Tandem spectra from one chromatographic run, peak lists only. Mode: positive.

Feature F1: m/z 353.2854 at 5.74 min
* x=75.028 y=346
* x=95.017 y=331
* x=98.036 y=252
* x=99.060 y=323
* x=101.042 y=307
* x=131.086 y=220
* x=137.135 y=496
* x=163.113 y=307
* x=167.182 y=252
* x=168.027 y=252
* x=225.105 y=252
* x=245.234 y=205
* x=291.121 y=213
* x=313.289 y=441
* x=315.300 y=220
* x=331.302 y=1000
* x=331.913 y=244
* x=333.305 y=197
* x=337.163 y=220
* x=349.197 y=189
* x=351.148 y=283
* x=351.344 y=252

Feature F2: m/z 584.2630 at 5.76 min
* x=286.132 y=191
* x=287.136 y=40
* x=297.124 y=66
* x=299.141 y=1000
* x=300.144 y=183
* x=582.249 y=32
* x=584.263 y=408

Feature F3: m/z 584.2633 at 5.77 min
* x=286.132 y=210
* x=287.134 y=39
* x=297.124 y=55
* x=299.140 y=1000
* x=300.143 y=189
* x=582.247 y=31
* x=584.263 y=452

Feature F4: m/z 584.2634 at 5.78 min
* x=286.133 y=220
* x=287.135 y=55
* x=297.125 y=41
* x=299.140 y=1000
* x=300.144 y=192
* x=584.263 y=426

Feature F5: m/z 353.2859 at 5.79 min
* x=80.940 y=49
* x=180.936 y=45
* x=284.809 y=44
* x=289.222 y=66
* x=296.284 y=24
* x=313.291 y=35
* x=331.312 y=27
* x=332.297 y=76
* x=349.316 y=25
* x=351.172 y=32
* x=353.286 y=1000

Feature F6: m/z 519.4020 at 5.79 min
* x=190.842 y=46
* x=214.021 y=43
* x=239.051 y=47
* x=239.164 y=852
* x=240.165 y=46
* x=243.062 y=47
* x=247.103 y=46
* x=247.173 y=49
* x=280.905 y=44
* x=293.209 y=44
* x=303.225 y=134
* x=304.238 y=72
* x=321.240 y=72
* x=324.099 y=44
* x=377.267 y=44
* x=409.282 y=49
* x=441.120 y=58
* x=459.142 y=49
* x=495.147 y=52
* x=516.378 y=48
* x=517.368 y=111
* x=519.401 y=1000

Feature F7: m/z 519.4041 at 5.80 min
* x=129.053 y=47
* x=140.069 y=37
* x=209.076 y=47
* x=237.055 y=43
* x=237.145 y=86
* x=239.162 y=1000
* x=280.192 y=37
* x=303.230 y=159
* x=342.769 y=39
* x=362.262 y=45
* x=384.726 y=36
* x=405.282 y=41
* x=423.114 y=36
* x=435.058 y=36
* x=441.093 y=37
* x=443.404 y=37
* x=457.126 y=39
* x=459.138 y=43
* x=495.156 y=56
* x=517.344 y=62
* x=517.383 y=96
* x=519.406 y=943

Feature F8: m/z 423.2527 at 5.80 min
* x=135.035 y=144
* x=158.995 y=550
* x=173.010 y=396
* x=174.992 y=141
* x=177.007 y=215
* x=187.007 y=248
* x=189.020 y=144
* x=190.997 y=158
* x=269.102 y=275
* x=311.140 y=158
* x=341.195 y=396
* x=359.213 y=1000
* x=361.206 y=423
* x=377.217 y=537
* x=379.220 y=373
* x=380.192 y=164
* x=381.216 y=144
* x=395.232 y=695
* x=397.232 y=312
* x=400.224 y=279
* x=421.233 y=164
* x=421.328 y=154

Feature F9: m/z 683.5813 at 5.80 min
* x=353.286 y=1000
* x=354.289 y=269
* x=355.289 y=74
* x=641.191 y=100
* x=642.191 y=69
* x=643.191 y=56

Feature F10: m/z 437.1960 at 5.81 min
* x=111.936 y=49
* x=179.981 y=59
* x=198.006 y=40
* x=199.067 y=35
* x=229.008 y=46
* x=243.044 y=39
* x=259.094 y=38
* x=263.178 y=70
* x=275.127 y=42
* x=335.182 y=50
* x=336.227 y=46
* x=390.388 y=40
* x=402.271 y=34
* x=417.010 y=40
* x=417.311 y=35
* x=418.343 y=49
* x=419.390 y=36
* x=421.358 y=39
* x=433.065 y=42
* x=435.249 y=40
* x=435.352 y=69
* x=437.197 y=1000

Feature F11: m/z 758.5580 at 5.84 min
* x=184.075 y=1000
* x=185.080 y=56
* x=758.569 y=496

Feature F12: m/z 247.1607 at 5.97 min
* x=80.949 y=37
* x=85.025 y=40
* x=124.088 y=1000
* x=125.086 y=92
* x=148.088 y=31
* x=206.142 y=106

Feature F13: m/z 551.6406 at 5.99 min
* x=80.948 y=908
* x=90.980 y=368
* x=117.025 y=437
* x=165.091 y=379
* x=185.891 y=356
* x=196.853 y=391
* x=245.175 y=391
* x=298.349 y=1000
* x=310.831 y=264
* x=342.772 y=414
* x=400.744 y=333
* x=418.353 y=253
* x=430.712 y=552
* x=447.731 y=253
* x=453.304 y=264
* x=505.465 y=287
* x=508.710 y=241
* x=528.984 y=356
* x=529.128 y=414
* x=532.945 y=322
* x=549.268 y=552
* x=549.611 y=310

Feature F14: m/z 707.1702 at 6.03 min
* x=137.055 y=35
* x=207.963 y=28
* x=247.135 y=37
* x=281.060 y=33
* x=285.816 y=55
* x=297.091 y=60
* x=299.092 y=35
* x=357.061 y=46
* x=367.786 y=39
* x=371.104 y=87
* x=372.727 y=31
* x=373.101 y=78
* x=376.110 y=32
* x=447.114 y=42
* x=448.090 y=32
* x=465.110 y=32
* x=492.711 y=28
* x=560.542 y=38
* x=565.330 y=41
* x=684.990 y=37
* x=703.486 y=28
* x=707.167 y=1000

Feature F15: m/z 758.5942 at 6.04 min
* x=184.073 y=1000
* x=185.074 y=85
* x=299.862 y=46
* x=496.346 y=33
* x=563.358 y=31

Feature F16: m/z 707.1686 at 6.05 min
* x=80.950 y=17
* x=87.054 y=21
* x=167.064 y=18
* x=177.090 y=26
* x=191.143 y=19
* x=216.931 y=19
* x=249.191 y=20
* x=299.065 y=30
* x=343.146 y=19
* x=345.154 y=22
* x=361.021 y=18
* x=372.105 y=45
* x=374.110 y=33
* x=375.070 y=17
* x=400.733 y=20
* x=447.125 y=39
* x=474.669 y=17
* x=496.821 y=18
* x=505.688 y=24
* x=563.502 y=22
* x=705.484 y=19
* x=707.166 y=1000

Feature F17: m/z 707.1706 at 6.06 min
* x=129.989 y=27
* x=161.130 y=33
* x=184.076 y=31
* x=190.903 y=39
* x=200.859 y=31
* x=255.840 y=30
* x=268.994 y=30
* x=273.254 y=28
* x=299.017 y=31
* x=299.066 y=36
* x=304.081 y=30
* x=347.167 y=31
* x=355.076 y=29
* x=370.711 y=35
* x=372.108 y=61
* x=373.097 y=30
* x=429.098 y=28
* x=445.125 y=36
* x=451.325 y=32
* x=514.408 y=35
* x=541.902 y=31
* x=707.173 y=1000

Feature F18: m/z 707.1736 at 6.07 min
* x=83.023 y=45
* x=247.122 y=56
* x=267.170 y=52
* x=281.049 y=53
* x=301.061 y=50
* x=307.810 y=40
* x=342.779 y=50
* x=343.022 y=64
* x=357.070 y=114
* x=364.929 y=53
* x=370.779 y=57
* x=371.114 y=68
* x=378.170 y=47
* x=400.733 y=42
* x=448.142 y=57
* x=478.685 y=53
* x=481.218 y=46
* x=501.963 y=59
* x=519.269 y=45
* x=539.344 y=42
* x=608.377 y=46
* x=707.167 y=1000

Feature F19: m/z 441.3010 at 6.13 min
* x=80.948 y=223
* x=136.019 y=56
* x=162.908 y=134
* x=171.029 y=89
* x=184.891 y=66
* x=190.958 y=111
* x=221.228 y=79
* x=242.061 y=108
* x=252.878 y=69
* x=252.950 y=69
* x=254.891 y=69
* x=315.192 y=125
* x=316.181 y=118
* x=340.351 y=89
* x=352.963 y=85
* x=419.118 y=89
* x=419.397 y=121
* x=438.415 y=92
* x=438.500 y=85
* x=439.252 y=75
* x=441.300 y=1000

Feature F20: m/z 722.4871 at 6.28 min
* x=384.750 y=31
* x=607.389 y=51
* x=663.454 y=100
* x=664.462 y=49
* x=685.362 y=55
* x=685.433 y=1000
* x=686.440 y=422
* x=687.438 y=35

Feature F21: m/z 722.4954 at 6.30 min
* x=495.270 y=33
* x=607.389 y=31
* x=663.451 y=112
* x=664.454 y=40
* x=685.436 y=1000
* x=686.438 y=319

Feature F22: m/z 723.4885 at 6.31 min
* x=495.260 y=54
* x=551.342 y=30
* x=607.391 y=31
* x=663.454 y=108
* x=664.458 y=37
* x=685.439 y=1000
* x=686.438 y=384
* x=687.449 y=44

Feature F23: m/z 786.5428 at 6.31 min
* x=90.976 y=47
* x=124.087 y=173
* x=125.089 y=86
* x=184.073 y=1000
* x=190.905 y=62
* x=232.910 y=66
* x=284.812 y=86
* x=328.243 y=51
* x=402.725 y=57
* x=412.766 y=71
* x=551.366 y=57
* x=593.823 y=51
* x=608.395 y=74
* x=615.307 y=66
* x=663.453 y=130
* x=664.473 y=79
* x=665.625 y=57
* x=718.959 y=56
* x=783.385 y=49
* x=783.559 y=51
* x=784.589 y=165
* x=786.548 y=69

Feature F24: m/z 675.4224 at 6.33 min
* x=181.977 y=73
* x=190.897 y=73
* x=196.106 y=117
* x=220.956 y=99
* x=223.885 y=76
* x=231.021 y=90
* x=260.932 y=79
* x=284.816 y=114
* x=285.836 y=85
* x=342.774 y=128
* x=365.042 y=90
* x=366.030 y=79
* x=394.979 y=76
* x=422.818 y=73
* x=439.205 y=117
* x=470.721 y=85
* x=507.171 y=82
* x=607.391 y=122
* x=612.959 y=85
* x=637.339 y=82
* x=663.454 y=114
* x=675.421 y=1000

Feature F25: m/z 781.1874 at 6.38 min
* x=118.120 y=40
* x=124.090 y=70
* x=146.982 y=41
* x=184.074 y=260
* x=243.114 y=47
* x=282.831 y=62
* x=284.812 y=46
* x=286.809 y=45
* x=299.066 y=56
* x=300.074 y=52
* x=319.773 y=169
* x=356.069 y=63
* x=357.060 y=44
* x=372.102 y=65
* x=373.101 y=43
* x=431.084 y=58
* x=496.751 y=51
* x=496.832 y=47
* x=504.106 y=46
* x=577.208 y=44
* x=770.742 y=58
* x=781.187 y=1000

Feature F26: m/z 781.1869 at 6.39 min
* x=124.089 y=31
* x=184.074 y=98
* x=192.985 y=29
* x=223.070 y=34
* x=241.079 y=31
* x=250.966 y=29
* x=266.999 y=29
* x=281.054 y=29
* x=284.807 y=29
* x=287.007 y=29
* x=297.084 y=37
* x=299.058 y=29
* x=355.072 y=98
* x=356.068 y=50
* x=357.067 y=48
* x=371.110 y=45
* x=372.100 y=61
* x=373.102 y=43
* x=431.088 y=47
* x=505.111 y=62
* x=574.774 y=36
* x=781.186 y=1000

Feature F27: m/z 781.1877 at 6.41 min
* x=167.053 y=52
* x=184.076 y=278
* x=223.062 y=97
* x=298.084 y=56
* x=299.060 y=80
* x=301.060 y=52
* x=355.068 y=76
* x=357.069 y=93
* x=358.067 y=57
* x=371.100 y=71
* x=372.110 y=67
* x=373.099 y=62
* x=374.095 y=101
* x=445.121 y=52
* x=446.117 y=93
* x=447.096 y=64
* x=451.967 y=53
* x=493.371 y=66
* x=597.486 y=67
* x=744.189 y=61
* x=779.518 y=63
* x=781.189 y=1000

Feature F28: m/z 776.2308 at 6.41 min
* x=80.944 y=484
* x=167.052 y=289
* x=207.033 y=305
* x=223.069 y=914
* x=230.037 y=289
* x=239.097 y=438
* x=265.022 y=281
* x=281.054 y=703
* x=283.058 y=695
* x=299.068 y=484
* x=355.071 y=453
* x=356.075 y=547
* x=360.021 y=695
* x=371.104 y=1000
* x=373.099 y=305
* x=429.094 y=797
* x=431.088 y=352
* x=434.981 y=383
* x=445.121 y=703
* x=485.369 y=281
* x=519.247 y=305
* x=543.097 y=289

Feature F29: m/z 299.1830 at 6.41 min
* x=184.833 y=103
* x=193.010 y=71
* x=209.152 y=57
* x=237.220 y=111
* x=253.181 y=234
* x=282.275 y=125
* x=283.032 y=88
* x=283.178 y=60
* x=297.130 y=57
* x=299.182 y=1000

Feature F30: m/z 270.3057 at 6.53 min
* x=184.075 y=1000
* x=213.109 y=643
* x=254.250 y=714

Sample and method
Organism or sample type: Homo sapiens
Acquired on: maXis
Preparation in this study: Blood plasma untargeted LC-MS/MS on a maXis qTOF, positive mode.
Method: LC-MS/MS positive mode maXis
Treatment: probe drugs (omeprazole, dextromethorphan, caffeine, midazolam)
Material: blood plasma
Time: 240 min after dosing
Clinical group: before antibiotics
Dataset: INN - Drug Metabolism Blood
Repository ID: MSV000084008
